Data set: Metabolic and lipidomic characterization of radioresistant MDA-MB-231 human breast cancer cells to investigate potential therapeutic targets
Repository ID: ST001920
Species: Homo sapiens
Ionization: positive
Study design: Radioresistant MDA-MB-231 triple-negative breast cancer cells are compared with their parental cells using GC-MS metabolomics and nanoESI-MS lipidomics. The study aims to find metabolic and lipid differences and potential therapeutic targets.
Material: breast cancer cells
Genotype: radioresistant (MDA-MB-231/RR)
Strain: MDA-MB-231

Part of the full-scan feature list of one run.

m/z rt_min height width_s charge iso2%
676.2 1.48 1.8e4 1 - -
826.6 1.48 1.8e4 1 - -
564.1 1.48 1.8e4 1 1 -
684.0 1.48 1.8e4 3 - -
793.0 1.48 1.8e4 1 - -
624.5 1.48 1.8e4 1 - -
835.7 1.48 1.7e4 1 1 -
643.0 1.48 1.7e4 1 - -
600.3 1.48 1.7e4 1 - -
685.1 1.48 1.7e4 1 - -
639.2 1.48 1.7e4 1 - -
640.8 1.48 1.7e4 1 - -
720.9 1.48 1.7e4 2 - -
629.7 1.48 1.7e4 0 - -
842.1 1.48 1.7e4 0 - -
837.3 1.48 1.7e4 1 1 -
687.9 1.48 1.7e4 1 - -
633.4 1.48 1.7e4 0 - -
676.7 1.48 1.7e4 2 - -
641.5 1.48 1.6e4 2 - -
623.9 1.48 1.6e4 1 - -
587.2 1.48 1.6e4 1 - -
645.0 1.48 1.6e4 1 - -
591.8 1.48 1.6e4 1 - -
819.8 1.48 3.1e4 1 1 -
785.1 1.48 3.1e4 1 - -
818.3 1.48 3.0e4 1 - -
1014.5 1.48 3.0e4 1 1 -
817.9 1.48 2.9e4 1 - -
784.5 1.48 2.8e4 1 - -
563.2 1.48 2.7e4 1 - -
594.7 1.48 2.6e4 2 - -
815.0 1.48 2.6e4 1 1 -
758.6 1.48 2.6e4 1 1 -
895.8 1.48 2.6e4 1 - -
817.2 1.48 2.6e4 1 - -
563.0 1.48 2.4e4 2 - -
785.4 1.48 2.4e4 1 - -
579.0 1.48 2.3e4 1 - -
810.6 1.48 2.3e4 1 1 -
824.7 1.48 2.2e4 1 - -
808.4 1.48 2.0e4 1 1 -
1035.9 1.48 2.0e4 1 1 -
985.1 1.48 2.0e4 1 - -
833.5 1.48 1.9e4 1 1 -
1034.5 1.48 1.8e4 1 - -
584.8 1.48 1.8e4 1 - -
578.1 1.48 1.8e4 2 - -
1036.3 1.48 1.8e4 1 - -
576.8 1.48 1.8e4 1 - -
809.0 1.48 1.8e4 1 1 -
624.8 1.48 1.7e4 1 - -
774.6 1.48 1.7e4 1 - -
815.5 1.48 1.7e4 1 - -
746.5 1.48 1.7e4 1 - -
704.5 1.48 1.6e4 1 - -
795.4 1.48 1.6e4 1 - -
758.3 1.49 2.2e4 1 1 -
577.8 1.49 1.8e4 1 - -
732.2 1.49 1.7e4 1 - -
810.1 1.49 1.6e4 3 1 -
608.7 1.49 1.6e4 3 - -
532.3 1.49 1.9e4 1 - -
800.3 1.50 2.0e4 2 - -
585.5 1.50 1.8e4 1 - -
1042.1 1.50 1.7e4 1 1 -
804.1 1.50 3.4e4 2 1 -
801.3 1.50 3.3e4 1 - -
821.1 1.50 2.4e4 1 - -
896.3 1.50 2.1e4 2 - -
760.1 1.50 2.1e4 2 - -
532.1 1.50 2.1e4 1 - -
733.4 1.50 2.0e4 2 - -
808.6 1.50 2.0e4 1 1 -
1014.3 1.50 1.9e4 2 - -
1036.9 1.50 1.9e4 1 - -
577.0 1.50 1.9e4 2 - -
800.0 1.50 1.9e4 1 - -
833.8 1.50 1.6e4 3 1 -
784.7 1.51 3.0e4 1 1 -
818.3 1.51 3.0e4 1 - -
758.7 1.51 2.6e4 1 1 -
896.6 1.51 1.9e4 2 1 -
1034.8 1.51 1.8e4 1 - -
818.0 1.51 1.8e4 1 - -
776.6 1.51 1.7e4 1 - -
789.4 1.51 3.6e4 3 - -
805.6 1.51 3.5e4 1 - -
789.6 1.51 3.2e4 1 1 -
788.8 1.51 3.1e4 2 - -
790.1 1.51 3.1e4 1 1 -
790.6 1.51 2.9e4 1 - -
806.1 1.51 2.9e4 1 1 -
804.7 1.51 2.8e4 2 - -
763.5 1.51 2.4e4 1 - -
821.9 1.51 2.2e4 1 - -
807.5 1.51 1.9e4 1 - -
734.8 1.51 1.9e4 1 - -
820.7 1.51 1.8e4 1 - -
807.7 1.51 1.8e4 1 - -
